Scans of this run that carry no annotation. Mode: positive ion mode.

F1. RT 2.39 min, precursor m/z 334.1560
m/z 230.093|155;226.035|91;217.088|125;208.076|121;205.106|111;202.071|224;165.110|89;160.091|81;160.069|96;148.037|103;144.105|716;144.097|177;144.006|118;133.075|280;127.038|180;124.074|103;111.044|123;110.042|140;99.043|98;84.088|146;84.082|999;84.078|341

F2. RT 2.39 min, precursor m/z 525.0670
m/z 449.059|65;428.177|89;425.115|80;411.057|186;410.064|999;407.035|273;390.170|65;388.092|68;383.091|68;380.062|70;366.064|147;363.072|118;363.048|82;363.028|96;308.133|116;251.105|72;231.099|60;226.157|87;208.162|133;198.176|65;188.070|80;133.069|82

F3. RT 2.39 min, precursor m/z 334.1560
m/z 299.064|86;289.012|89;288.159|89;283.132|109;281.155|189;278.105|80;263.108|77;229.064|89;226.091|100;213.122|84;202.078|138;202.071|186;191.089|111;184.002|93;175.999|152;173.081|143;168.124|89;165.090|77;144.104|287;144.095|170;132.107|211;84.081|999

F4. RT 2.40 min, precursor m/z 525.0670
m/z 507.173|327;436.148|161;436.091|174;431.170|127;420.042|255;411.059|205;410.071|293;410.053|999;407.028|110;405.063|208;394.202|170;394.139|119;390.255|132;376.194|149;363.034|127;354.139|149;304.960|115;295.784|123;291.185|259;268.043|115;248.010|132;118.089|246

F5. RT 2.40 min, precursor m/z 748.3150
m/z 748.325|999;731.365|26;731.317|350;730.367|22;730.315|984;703.713|12;624.584|11;426.246|13;406.210|31;405.658|13;262.169|46;245.158|16;244.167|48;244.155|245;226.141|11

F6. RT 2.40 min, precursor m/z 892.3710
m/z 892.366|999;876.339|7;875.374|11;875.339|16;874.373|100;874.341|69;714.050|5;706.086|8;670.288|6;630.159|6;541.063|11;463.168|11;458.168|10;411.085|6;378.182|18;244.160|11;232.156|62;227.145|5;215.155|8;214.131|5;211.059|5;115.050|5

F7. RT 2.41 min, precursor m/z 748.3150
m/z 748.324|999;731.318|286;730.313|962;712.308|21;573.042|19;481.142|14;406.220|17;263.163|10;262.167|19;245.164|15;245.153|10;244.153|218;226.149|21

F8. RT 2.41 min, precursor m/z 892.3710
m/z 892.366|999;889.658|7;875.387|43;875.350|29;874.360|242;703.231|7;696.158|11;644.021|6;538.206|17;499.442|6;496.251|16;496.233|14;478.233|17;375.120|13;364.203|37;313.123|11;232.160|16;232.145|18;215.144|8;214.143|14;205.067|7;129.117|6

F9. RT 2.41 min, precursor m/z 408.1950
m/z 391.120|42;390.227|119;390.204|34;354.193|41;350.193|33;299.055|29;297.157|38;278.157|36;278.107|32;262.161|92;245.160|33;245.152|29;244.155|999;238.271|33;226.149|65;226.141|98;202.073|32;185.026|49;169.053|36;166.079|95;138.022|40;125.097|32

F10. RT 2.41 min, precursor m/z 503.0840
m/z 342.060|197;341.067|388;341.053|189;337.064|167;323.045|98;323.034|131;316.044|120;295.050|260;274.038|104;250.028|749;244.026|101;227.114|120;226.025|260;222.028|460;209.020|101;208.017|999;180.096|114;180.028|432;180.021|293;169.917|98;134.045|319;70.024|98

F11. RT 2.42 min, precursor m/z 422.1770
m/z 422.172|267;404.183|176;387.105|56;357.149|93;339.162|120;318.179|79;276.115|74;261.126|61;258.131|174;244.156|999;243.152|56;242.086|56;241.058|84;228.101|69;226.145|98;217.100|74;194.094|59;174.105|73;144.063|68;136.064|51;128.074|57;115.036|76

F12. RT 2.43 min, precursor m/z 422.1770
m/z 405.153|96;404.197|173;404.184|160;386.070|110;367.003|91;334.031|109;321.160|126;306.110|110;276.153|137;275.097|110;258.139|107;246.096|177;245.158|145;244.152|999;243.132|134;233.123|88;226.142|113;217.101|113;201.105|99;162.082|102;127.085|196;118.072|83

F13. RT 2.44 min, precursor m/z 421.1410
m/z 404.220|125;404.191|237;377.436|169;364.160|92;363.113|67;358.123|119;324.063|73;318.982|102;289.142|69;275.109|340;262.164|194;252.037|62;244.153|999;223.118|75;217.105|90;207.117|102;187.026|73;184.116|64;184.108|162;170.024|83;161.054|69;132.065|135

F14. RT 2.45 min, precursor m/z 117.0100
m/z 115.058|114;115.044|45;91.064|130;91.054|999;90.047|457;89.045|217;89.038|426;78.050|62;78.034|34;77.038|65;65.043|107;58.065|30

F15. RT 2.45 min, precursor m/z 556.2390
m/z 539.251|207;538.253|999;520.241|27;496.005|38;495.982|42;465.158|28;452.153|29;407.226|95;407.199|48;406.207|327;399.984|29;395.006|40;393.001|30;262.170|35;262.094|30;245.168|40;245.155|38;244.156|384;205.099|46;188.071|90;130.072|26;99.065|26

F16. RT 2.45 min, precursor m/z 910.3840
m/z 910.379|999;894.360|10;893.986|9;893.373|83;892.370|233;891.177|16;875.354|9;866.656|11;856.149|10;850.136|12;821.075|9;800.879|18;794.559|15;771.320|10;718.470|14;655.616|22;648.631|12;644.224|11;609.614|9;422.949|11;244.157|43;178.124|24

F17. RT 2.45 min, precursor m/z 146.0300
m/z 132.069|35;131.061|130;129.055|47;128.064|88;128.055|49;128.046|77;122.064|35;119.065|49;118.066|849;117.059|992;116.049|35;105.066|41;92.057|47;92.052|47;91.061|256;91.054|999;90.047|86;90.042|37;86.956|35;75.017|39;65.040|67;64.926|51

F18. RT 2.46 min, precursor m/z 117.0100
m/z 115.055|129;115.048|28;91.112|29;91.060|530;91.054|999;90.056|67;90.050|182;90.043|67;89.043|168;89.037|446;87.022|25;73.930|28;65.037|87;58.069|94;58.065|32

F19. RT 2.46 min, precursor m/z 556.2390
m/z 542.135|30;539.271|96;539.245|80;538.251|999;527.080|37;526.094|47;512.275|36;473.236|32;437.982|58;407.218|115;406.207|463;377.202|32;358.193|31;262.170|42;254.069|40;244.164|74;244.153|171;205.100|65;188.081|113;188.067|71;156.100|29;97.034|67

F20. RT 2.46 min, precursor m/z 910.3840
m/z 910.378|999;893.375|16;893.346|23;892.379|121;892.354|53;892.171|28;886.230|14;818.993|19;694.593|10;691.311|10;633.319|11;559.057|13;558.594|10;558.048|11;530.236|10;407.237|15;262.159|24;257.977|11;244.156|30;235.087|18;233.081|11;178.115|9

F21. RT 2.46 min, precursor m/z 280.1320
m/z 262.111|138;246.094|145;220.081|280;202.059|367;202.052|999;201.049|971;198.072|163;181.070|138;175.050|159;174.064|149;174.057|163;172.040|279;165.032|135;152.073|234;146.017|135;145.019|145;139.119|184;138.074|167;136.069|408;136.061|138;108.107|181;92.055|142

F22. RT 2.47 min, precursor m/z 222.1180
m/z 193.041|181;190.019|161;177.101|140;176.110|100;176.103|166;159.104|159;158.098|412;143.078|156;143.066|104;135.047|104;130.081|238;130.067|154;124.036|189;120.081|727;119.073|310;109.085|174;108.045|185;105.079|129;103.056|208;91.060|883;91.052|999;87.048|193

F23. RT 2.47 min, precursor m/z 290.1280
m/z 273.096|224;272.159|190;272.149|602;272.135|106;254.140|546;254.129|145;248.126|121;245.032|103;200.122|141;190.070|186;180.095|121;175.043|113;172.062|999;130.067|162;129.021|138;128.112|124;128.077|158;128.070|283;127.017|150;126.054|271;111.048|355;96.047|301

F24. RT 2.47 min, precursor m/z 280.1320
m/z 262.145|100;235.104|171;234.103|121;218.165|83;204.090|79;203.055|159;202.051|999;201.046|253;199.114|95;191.002|81;182.094|90;175.084|133;174.060|197;147.042|102;136.065|102;130.071|100;129.067|95;127.131|167;120.084|179;107.069|74;91.053|107;87.034|77

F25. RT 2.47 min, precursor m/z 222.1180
m/z 193.037|110;179.013|82;177.108|80;165.035|126;158.099|352;148.079|77;143.076|150;130.084|66;130.066|190;125.049|82;121.092|66;120.083|339;120.077|173;119.080|123;119.074|304;118.068|89;118.059|72;105.070|62;103.056|80;102.933|60;94.066|107;91.054|999

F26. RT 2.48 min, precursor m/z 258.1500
m/z 241.111|75;241.099|62;213.160|124;213.074|63;193.073|102;186.090|52;180.134|54;161.097|49;160.118|123;138.129|69;138.061|132;131.118|57;114.091|999;111.043|147;102.066|67;100.079|175;97.065|82;97.034|81;96.091|63;83.051|141;81.070|57;80.058|54

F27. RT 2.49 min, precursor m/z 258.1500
m/z 224.126|71;214.116|73;213.168|55;207.132|77;178.125|70;159.080|102;153.025|87;148.075|64;131.120|119;129.976|64;128.072|74;114.091|999;113.114|81;111.048|55;107.023|58;102.056|55;100.076|137;97.071|148;96.081|115;82.065|64;79.052|58;69.069|80

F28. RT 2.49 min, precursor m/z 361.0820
m/z 344.178|77;338.113|69;325.046|91;323.224|174;317.123|999;315.129|141;298.052|75;297.047|180;287.052|105;280.096|72;275.117|256;275.101|103;271.050|108;263.186|100;261.131|91;245.148|83;228.096|86;227.055|111;221.127|86;152.076|94;136.046|66;86.098|69

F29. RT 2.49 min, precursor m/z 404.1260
m/z 361.140|368;323.076|308;296.999|300;291.122|445;287.112|985;286.147|334;271.137|317;256.812|497;242.101|999;224.131|351;224.028|368;200.144|711;196.101|300;182.025|780;182.014|763;168.102|343;167.050|368;153.056|394;150.094|368;131.089|334;127.052|325;122.103|591

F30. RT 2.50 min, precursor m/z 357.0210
m/z 294.087|145;270.084|143;257.116|93;254.148|313;244.210|90;242.155|108;230.061|93;228.115|115;202.072|95;184.129|105;181.023|103;180.020|999;162.016|466;141.068|100;137.061|100;136.082|195;117.044|105;114.091|755;112.093|197;112.085|306;112.039|103;72.083|108

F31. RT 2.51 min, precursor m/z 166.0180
m/z 139.059|93;131.070|38;128.055|43;125.043|36;122.031|68;121.041|100;121.027|217;120.085|59;107.053|46;105.064|32;103.020|35;100.011|35;96.048|44;93.073|48;92.053|34;91.058|42;84.961|999;84.936|68;83.060|51;79.055|85;77.037|101;65.037|55

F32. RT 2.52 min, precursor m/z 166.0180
m/z 164.055|46;150.032|55;149.047|66;149.019|66;138.096|50;137.119|88;130.068|60;121.038|61;121.031|137;121.025|144;111.007|85;104.026|48;103.055|88;103.022|43;102.050|56;94.047|51;93.034|45;91.053|63;84.960|999;79.060|55;77.039|81;65.043|137

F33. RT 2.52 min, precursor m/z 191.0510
m/z 178.039|23;177.066|104;177.056|32;176.058|999;161.039|27;149.054|90;149.047|68;147.058|29;144.082|23;136.046|28;136.039|61;133.045|34;122.052|25;121.052|44;120.060|23;120.046|103;119.069|59;119.060|58;118.063|49;110.060|31;93.059|25;81.073|29

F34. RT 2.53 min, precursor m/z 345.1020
m/z 328.134|86;328.116|191;327.132|337;327.120|999;327.072|72;285.111|161;284.118|948;281.151|82;277.135|165;260.118|122;259.120|178;245.154|103;244.153|190;232.108|65;226.147|75;217.101|62;195.078|78;134.064|61;132.052|97;132.044|246;121.067|138;68.055|89

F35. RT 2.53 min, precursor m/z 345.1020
m/z 328.129|108;328.117|134;327.121|999;285.119|51;285.107|108;284.116|773;262.167|74;260.119|75;259.138|81;259.124|299;259.113|149;245.158|47;244.154|155;242.094|92;194.070|54;189.132|72;161.110|51;133.047|54;132.049|214;132.042|323;129.105|48;126.067|61

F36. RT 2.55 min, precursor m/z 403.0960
m/z 386.209|189;386.183|660;386.156|431;386.120|149;385.115|400;343.097|877;342.223|141;342.120|614;341.134|534;341.120|999;262.171|221;260.085|149;259.080|509;248.112|248;242.142|397;225.128|156;224.129|542;199.029|183;146.059|290;141.095|198;140.107|185;122.096|156

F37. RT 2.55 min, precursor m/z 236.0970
m/z 199.069|117;178.085|117;178.021|114;177.016|326;176.099|120;154.061|134;154.049|999;152.072|120;150.973|112;150.966|125;149.027|200;139.055|170;136.038|203;135.012|123;123.067|140;121.046|158;121.039|162;120.079|593;108.051|280;108.043|186;92.062|167;91.052|291

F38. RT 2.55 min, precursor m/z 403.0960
m/z 386.174|108;385.115|94;343.100|564;341.133|247;341.118|999;324.110|92;301.095|91;301.083|114;264.115|94;259.092|125;259.079|635;244.087|111;231.016|82;225.138|89;224.128|304;219.077|127;155.998|82;148.070|106;140.106|181;137.065|92;122.108|81;109.067|106

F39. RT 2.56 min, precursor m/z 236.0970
m/z 200.072|96;177.015|439;155.052|96;154.052|999;139.055|173;134.100|162;132.959|102;121.034|107;121.026|85;120.084|450;120.076|118;110.067|158;108.050|147;108.043|96;105.072|215;104.960|85;103.058|106;102.047|79;96.046|125;91.054|90;83.085|83;69.032|83

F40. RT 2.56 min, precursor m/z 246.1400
m/z 229.164|69;228.160|999;210.151|28;170.118|21;146.082|170;140.106|10;128.072|120;112.116|14;112.111|11;99.045|347;88.046|10;83.089|36;83.049|11;72.048|24;72.043|18;55.054|10

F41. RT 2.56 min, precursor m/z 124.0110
m/z 106.069|29;106.026|63;97.050|34;96.044|67;96.038|32;94.027|35;83.057|32;81.054|63;80.049|999;79.047|45;79.037|181;78.035|801;77.040|55;77.035|59;53.040|71

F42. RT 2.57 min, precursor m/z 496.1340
m/z 479.156|34;478.236|30;478.220|32;461.205|27;454.143|33;453.153|27;436.223|39;428.156|40;384.175|33;368.122|134;367.116|999;350.163|39;349.104|128;339.136|34;327.262|66;321.040|33;299.124|38;264.899|50;214.153|87;214.139|42;180.084|32;114.106|31

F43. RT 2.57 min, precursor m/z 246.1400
m/z 229.163|94;228.160|999;210.149|30;170.118|21;146.081|128;128.071|119;112.116|18;99.045|300;98.097|14;85.029|13;83.087|52;72.045|40

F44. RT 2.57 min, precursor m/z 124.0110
m/z 122.021|52;106.069|113;106.062|29;106.027|40;96.045|91;94.027|26;81.052|43;80.053|738;80.047|237;79.043|134;79.035|56;78.035|999;77.046|30;68.048|26;53.042|36;52.016|26

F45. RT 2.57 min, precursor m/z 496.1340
m/z 478.147|135;455.973|48;453.162|60;397.119|71;381.144|60;371.200|46;368.992|61;368.117|164;367.113|999;367.037|81;350.107|76;349.107|124;299.985|44;298.175|46;263.149|68;250.095|51;249.162|48;214.153|75;214.142|90;186.033|50;114.058|55;109.037|44

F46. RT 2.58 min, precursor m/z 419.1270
m/z 401.146|132;360.148|191;359.136|381;358.158|118;357.156|999;340.085|94;335.044|191;316.990|110;304.162|217;301.078|97;294.163|112;275.115|217;275.103|92;256.145|107;255.066|91;242.115|132;241.062|94;227.009|102;196.952|97;163.089|110;160.119|158;109.031|94

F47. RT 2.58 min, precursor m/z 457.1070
m/z 414.212|50;395.162|48;363.168|105;348.137|50;348.097|61;339.124|58;332.111|83;331.116|196;331.101|999;327.122|97;289.098|48;277.162|61;254.121|50;251.063|50;244.094|52;208.064|99;206.123|48;194.117|93;171.077|61;169.046|52;163.053|147;112.042|65

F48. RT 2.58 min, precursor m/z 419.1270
m/z 401.145|162;390.141|304;383.090|247;359.138|385;357.155|999;357.142|554;338.197|186;319.142|239;275.105|453;268.109|174;264.021|150;258.139|158;257.109|117;257.096|186;257.015|109;235.028|117;233.052|199;232.096|130;219.050|122;130.086|146;86.093|113;86.063|117

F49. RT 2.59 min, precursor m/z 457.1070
m/z 426.060|79;372.035|90;357.188|109;351.713|175;348.993|98;331.103|999;330.032|90;304.152|112;296.150|129;252.132|96;230.118|90;228.106|153;216.981|101;215.038|167;197.100|211;194.122|170;180.042|134;177.083|79;149.024|120;140.077|79;139.050|88;116.074|85

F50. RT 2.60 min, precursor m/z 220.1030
m/z 191.090|39;185.109|24;184.120|67;180.174|24;156.063|27;146.098|87;138.066|181;138.055|999;136.039|22;134.083|34;130.065|47;121.043|33;120.048|240;120.039|67;115.053|41;111.024|25;96.073|31;94.030|52;93.064|22;93.057|65;92.048|43;83.088|30

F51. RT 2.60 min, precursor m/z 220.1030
m/z 204.144|21;202.109|33;171.809|23;166.097|21;162.085|29;161.021|22;157.040|33;143.075|28;139.063|100;139.052|55;138.056|999;122.028|22;120.046|198;119.992|27;111.065|23;103.052|22;97.997|28;94.033|37;93.065|115;93.058|54;92.049|65;82.031|24

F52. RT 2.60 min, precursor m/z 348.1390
m/z 330.199|117;330.156|571;312.142|122;268.159|129;249.085|119;245.107|100;244.150|115;231.102|97;214.148|217;209.149|127;197.069|110;196.131|127;189.051|180;186.076|105;175.081|119;175.011|129;144.078|148;144.059|110;126.056|999;96.047|105;85.034|97;84.088|124

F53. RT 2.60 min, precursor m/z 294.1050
m/z 282.176|179;249.163|107;241.086|87;216.108|156;212.060|136;210.047|205;209.029|127;185.018|121;174.100|219;166.086|95;166.054|183;153.005|113;152.033|238;148.036|87;146.101|179;145.067|107;136.043|118;133.096|115;132.085|459;120.081|999;91.053|208;84.050|118

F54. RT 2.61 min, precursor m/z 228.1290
m/z 210.152|70;170.118|63;146.082|307;128.075|205;128.067|143;117.056|67;116.074|77;116.067|49;112.111|56;110.094|41;100.048|35;99.045|999;86.100|40;86.064|53;85.025|42;84.044|55;83.086|208;83.052|43;72.045|116;70.066|47;60.049|43;55.056|73

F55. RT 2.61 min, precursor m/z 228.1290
m/z 210.153|31;170.114|32;168.140|47;146.082|240;140.110|47;129.053|30;128.072|414;116.072|148;112.114|47;111.046|50;110.096|36;110.061|58;99.045|999;98.098|84;86.095|38;85.031|34;83.087|203;83.049|48;72.045|130;71.048|30;70.063|51;55.057|38

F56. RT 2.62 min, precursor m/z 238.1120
m/z 221.033|70;203.006|58;175.083|56;158.011|58;153.031|61;151.079|54;151.062|56;138.056|999;134.093|54;133.065|105;129.022|54;127.056|105;121.044|88;120.080|202;112.047|56;110.072|70;110.061|396;109.057|128;105.064|56;98.984|92;96.079|85;86.003|74

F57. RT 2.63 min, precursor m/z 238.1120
m/z 238.115|79;221.164|101;220.150|53;220.068|55;202.995|67;192.041|83;178.122|59;164.072|59;161.070|55;159.000|60;157.064|87;139.055|115;138.055|999;138.031|61;138.016|67;133.066|85;121.080|103;121.040|73;120.082|115;110.071|116;110.061|514;109.051|371

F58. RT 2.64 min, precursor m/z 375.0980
m/z 322.153|175;321.098|130;316.096|130;315.108|782;314.121|126;313.129|999;313.115|318;301.133|137;287.081|221;269.701|105;257.060|88;233.131|123;231.094|185;231.084|290;213.123|95;185.076|91;185.038|340;175.050|151;143.118|179;141.095|88;136.077|175;121.035|200

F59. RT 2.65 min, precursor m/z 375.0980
m/z 340.202|237;315.112|245;315.099|705;315.076|392;314.130|431;313.131|945;313.119|999;263.128|188;256.167|276;243.162|265;242.127|204;232.153|298;231.087|665;229.106|331;222.089|226;212.057|276;201.993|419;188.008|188;187.068|259;185.048|296;185.040|305;159.126|353

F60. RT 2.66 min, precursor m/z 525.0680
m/z 507.075|113;507.056|143;435.087|81;411.076|118;411.055|89;410.064|999;409.077|114;406.187|91;392.064|143;392.044|78;382.128|103;341.149|91;326.287|83;319.171|65;305.083|111;295.115|80;261.123|65;249.053|67;233.972|78;228.165|109;196.037|125;168.077|78

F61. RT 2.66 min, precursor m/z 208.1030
m/z 190.122|65;166.962|55;151.067|93;140.056|38;138.055|33;134.096|48;133.093|60;132.079|34;127.049|86;125.988|43;122.027|34;121.065|119;120.953|47;120.078|57;109.044|79;108.053|42;108.044|57;107.084|46;107.076|148;84.961|999;83.092|37;57.033|44

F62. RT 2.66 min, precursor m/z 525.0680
m/z 438.191|107;435.099|284;435.072|133;411.070|170;410.225|128;410.060|999;405.044|104;392.057|157;392.041|271;389.078|86;380.020|86;363.046|206;363.033|262;345.017|127;318.046|104;273.099|99;265.114|89;246.183|78;245.078|78;228.173|172;130.060|138;126.063|86

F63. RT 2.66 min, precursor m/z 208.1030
m/z 165.080|39;163.135|29;163.099|48;163.043|63;162.130|30;162.056|40;149.062|28;148.956|56;134.068|44;133.102|52;132.083|37;131.055|48;127.085|30;127.055|26;126.956|38;121.090|43;121.082|37;113.011|32;108.048|205;108.041|145;107.067|44;84.961|999

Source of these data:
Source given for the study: cover crops
Preparation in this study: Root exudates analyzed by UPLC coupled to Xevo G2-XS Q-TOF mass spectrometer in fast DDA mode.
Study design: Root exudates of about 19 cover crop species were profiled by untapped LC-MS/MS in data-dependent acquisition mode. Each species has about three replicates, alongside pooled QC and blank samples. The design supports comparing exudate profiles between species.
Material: root exudate
Title: CoverCrop RootExudates LCMS/MS DDA
Keywords: cover crops
